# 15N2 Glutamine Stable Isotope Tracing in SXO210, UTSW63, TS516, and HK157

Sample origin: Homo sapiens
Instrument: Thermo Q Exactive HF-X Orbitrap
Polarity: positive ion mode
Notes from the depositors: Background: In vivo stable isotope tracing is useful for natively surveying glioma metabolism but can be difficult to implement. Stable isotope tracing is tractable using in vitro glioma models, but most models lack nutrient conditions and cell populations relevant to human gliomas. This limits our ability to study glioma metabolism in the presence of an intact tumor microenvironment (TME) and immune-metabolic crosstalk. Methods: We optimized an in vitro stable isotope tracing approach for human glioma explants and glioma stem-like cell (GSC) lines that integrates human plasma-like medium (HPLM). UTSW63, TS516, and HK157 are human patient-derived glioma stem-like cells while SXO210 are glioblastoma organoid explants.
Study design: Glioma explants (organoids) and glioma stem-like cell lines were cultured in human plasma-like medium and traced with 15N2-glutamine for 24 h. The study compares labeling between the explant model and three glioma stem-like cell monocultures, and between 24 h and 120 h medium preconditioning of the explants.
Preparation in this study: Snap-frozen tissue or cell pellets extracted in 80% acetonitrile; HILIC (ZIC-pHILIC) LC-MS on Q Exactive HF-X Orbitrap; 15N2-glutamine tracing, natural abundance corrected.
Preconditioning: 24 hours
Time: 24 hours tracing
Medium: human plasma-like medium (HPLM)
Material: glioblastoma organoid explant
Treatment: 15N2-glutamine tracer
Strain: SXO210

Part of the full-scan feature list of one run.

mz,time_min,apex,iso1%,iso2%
378.122,4.51,7.0e4,-,-
283.174,4.51,5.1e4,-,-
123.091,4.51,4.6e4,-,-
77.833,4.51,4.4e4,-,-
414.268,4.51,4.4e4,-,-
236.072,4.51,3.6e4,-,-
222.083,4.51,3.6e4,-,-
225.282,4.53,1.8e5,-,-
114.055,4.53,7.9e4,-,-
257.149,4.53,7.8e4,-,-
260.906,4.53,6.6e4,-,-
332.169,4.53,5.2e4,-,-
244.191,4.53,4.4e4,-,-
234.150,4.53,4.2e4,-,-
398.849,4.53,3.8e4,-,-
142.097,4.53,3.8e4,-,-
146.980,4.55,6.4e5,7,-
134.115,4.55,4.7e5,-,-
134.089,4.55,3.4e5,-,-
87.044,4.55,2.2e5,-,-
212.100,4.55,1.3e5,-,-
134.109,4.55,1.2e5,-,-
339.176,4.55,8.3e4,-,-
162.112,4.55,6.9e4,-,-
138.055,4.55,5.4e4,-,-
175.090,4.55,4.7e4,-,-
748.540,4.55,4.4e4,-,-
298.185,4.55,3.8e4,-,-
122.096,4.55,3.6e4,-,-
182.117,4.57,2.4e5,-,-
276.983,4.57,1.2e5,-,-
89.107,4.57,6.4e4,-,-
229.117,4.57,6.0e4,-,-
304.898,4.57,4.6e4,-,-
189.113,4.57,4.0e4,-,-
237.195,4.57,3.4e4,-,-
134.114,4.59,5.0e5,-,-
104.107,4.59,4.1e5,-,-
268.103,4.59,1.7e5,-,-
160.113,4.59,1.6e5,-,-
275.109,4.59,1.3e5,-,-
137.058,4.59,8.7e4,-,-
212.087,4.59,8.3e4,-,-
110.060,4.59,6.6e4,-,-
201.086,4.59,5.0e4,-,-
468.388,4.59,4.9e4,-,-
118.090,4.59,4.8e4,-,-
112.050,4.59,4.7e4,-,-
202.143,4.59,4.6e4,-,-
129.102,4.59,4.1e4,-,-
153.102,4.59,3.6e4,-,-
223.153,4.59,3.3e4,-,-
452.392,4.59,3.1e4,-,-
167.081,4.61,6.9e4,-,-
144.102,4.61,6.6e4,-,-
137.071,4.61,3.6e4,-,-
253.127,4.63,3.3e5,-,-
164.128,4.63,2.5e5,-,-
126.066,4.63,7.3e4,-,-
134.071,4.63,6.6e4,-,-
178.035,4.63,4.8e4,-,-
570.455,4.63,3.7e4,-,-
191.092,4.63,3.2e4,-,-
290.232,4.63,3.1e4,-,-
270.154,4.65,3.8e5,10,-
212.100,4.65,1.0e5,-,-
129.065,4.65,9.4e4,-,-
113.090,4.65,7.6e4,-,-
291.083,4.65,6.6e4,-,-
115.094,4.65,6.4e4,-,-
256.175,4.65,5.7e4,-,-
155.117,4.65,4.5e4,-,-
133.133,4.65,4.2e4,-,-
216.195,4.65,3.6e4,-,-
77.889,4.65,3.5e4,-,-
128.107,4.65,3.3e4,-,-
127.073,4.65,3.3e4,-,-
232.153,4.67,2.3e5,-,-
94.065,4.67,8.0e4,-,-
100.039,4.67,3.9e4,-,-
210.997,4.67,3.7e4,-,-
161.164,4.67,3.7e4,-,-
87.091,4.67,3.5e4,-,-
227.624,4.69,5.5e4,-,-
382.043,4.69,5.0e4,-,-
400.243,4.69,5.0e4,-,-
211.168,4.69,2.9e4,-,-
297.099,4.69,2.9e4,-,-
210.109,4.71,2.0e5,-,-
180.101,4.71,1.9e5,-,-
142.122,4.71,1.5e5,-,-
144.138,4.71,9.4e4,-,-
465.142,4.71,6.0e4,-,-
139.086,4.71,5.8e4,-,-
153.091,4.71,5.3e4,-,-
513.943,4.71,3.9e4,-,-
172.097,4.71,3.3e4,-,-
150.091,4.71,2.9e4,-,-
198.185,4.71,2.9e4,-,-
118.064,4.73,8.2e4,-,-
107.085,4.73,6.8e4,-,-
360.361,4.73,5.6e4,-,-
168.068,4.73,5.6e4,-,-
704.512,4.73,5.1e4,-,-
421.198,4.73,3.6e4,-,-
170.117,4.75,5.0e5,-,-
125.096,4.75,4.5e4,-,-
188.127,4.77,2.8e5,-,-
212.101,4.77,1.3e5,-,-
117.066,4.77,6.6e4,-,-
234.150,4.77,4.9e4,-,-
505.219,4.77,4.5e4,-,-
187.126,4.79,2.1e5,-,-
115.086,4.79,1.4e5,-,-
188.091,4.79,1.3e5,-,-
124.112,4.79,7.6e4,-,-
226.083,4.79,4.7e4,-,-
142.086,4.79,4.0e4,-,-
238.127,4.79,3.6e4,-,-
126.091,4.79,3.6e4,-,-
171.076,4.79,2.9e4,-,-
210.133,4.81,1.4e5,-,-
145.133,4.81,7.4e4,-,-
663.451,4.81,4.4e4,-,-
292.034,4.81,3.5e4,-,-
250.145,4.82,1.3e5,-,-
204.086,4.82,6.0e4,-,-
226.143,4.82,4.9e4,-,-
76.076,4.82,4.5e4,-,-
122.096,4.82,4.4e4,-,-
244.932,4.82,4.4e4,-,-
176.091,4.82,3.4e4,-,-
454.372,4.82,2.8e4,-,-
235.912,4.84,1.6e5,-,-
184.206,4.84,5.8e4,-,-
181.097,4.84,4.9e4,-,-
237.910,4.84,3.8e4,-,-
246.996,4.84,3.2e4,-,-
646.471,4.84,3.1e4,-,-
107.060,4.84,2.9e4,-,-
186.123,4.86,6.3e5,-,-
93.045,4.86,2.5e5,-,-
152.047,4.86,2.1e5,-,-
126.074,4.86,8.3e4,-,-
236.072,4.86,6.5e4,-,-
190.107,4.86,4.8e4,-,-
150.108,4.86,4.3e4,-,-
75.055,4.86,2.9e4,-,-
231.133,4.88,6.4e4,-,-
420.317,4.88,4.1e4,-,-
170.096,4.90,8.9e4,-,-
278.211,4.90,5.1e4,-,-
208.107,4.90,4.5e4,-,-
208.118,4.90,3.7e4,-,-
152.948,4.92,4.8e4,-,-
621.365,4.92,4.3e4,-,-
194.081,4.92,3.6e4,-,-
118.083,4.94,7.0e4,-,-
252.048,4.94,4.1e4,-,-
118.089,4.96,6.9e4,-,-
224.112,4.96,3.8e4,-,-
210.112,4.96,3.4e4,-,-
121.072,4.98,1.1e5,-,-
372.103,4.98,4.8e4,-,-
196.117,4.98,4.0e4,-,-
153.063,4.98,4.0e4,-,-
130.155,5.00,3.5e5,-,-
102.066,5.00,1.4e5,-,-
620.361,5.00,1.1e5,-,-
251.053,5.00,6.7e4,-,-
246.180,5.02,1.4e5,-,-
130.149,5.02,6.7e4,-,-
225.042,5.02,5.2e4,-,-
222.083,5.02,3.6e4,-,-
372.099,5.04,9.1e4,-,-
157.169,5.04,8.7e4,-,-
200.033,5.04,5.1e4,-,-
432.279,5.04,4.6e4,-,-
146.117,5.06,5.0e5,-,-
169.096,5.06,9.7e4,-,-
120.102,5.06,9.3e4,-,-
82.065,5.06,7.3e4,-,-
194.084,5.06,5.5e4,-,-
512.414,5.06,5.0e4,-,-
178.035,5.06,5.0e4,-,-
226.191,5.06,4.8e4,-,-
284.330,5.06,4.6e4,-,-
76.076,5.06,4.6e4,-,-
225.282,5.08,2.1e5,-,-
126.055,5.08,1.5e5,-,-
445.163,5.08,7.2e4,-,-
389.229,5.08,4.9e4,-,-
256.175,5.08,4.9e4,-,-
131.155,5.10,2.8e5,-,-
161.128,5.10,2.4e5,-,-
452.320,5.10,9.0e4,-,-
249.122,5.10,9.0e4,-,-
465.143,5.10,6.1e4,-,-
130.131,5.12,6.9e5,-,-
130.166,5.12,3.9e5,-,-
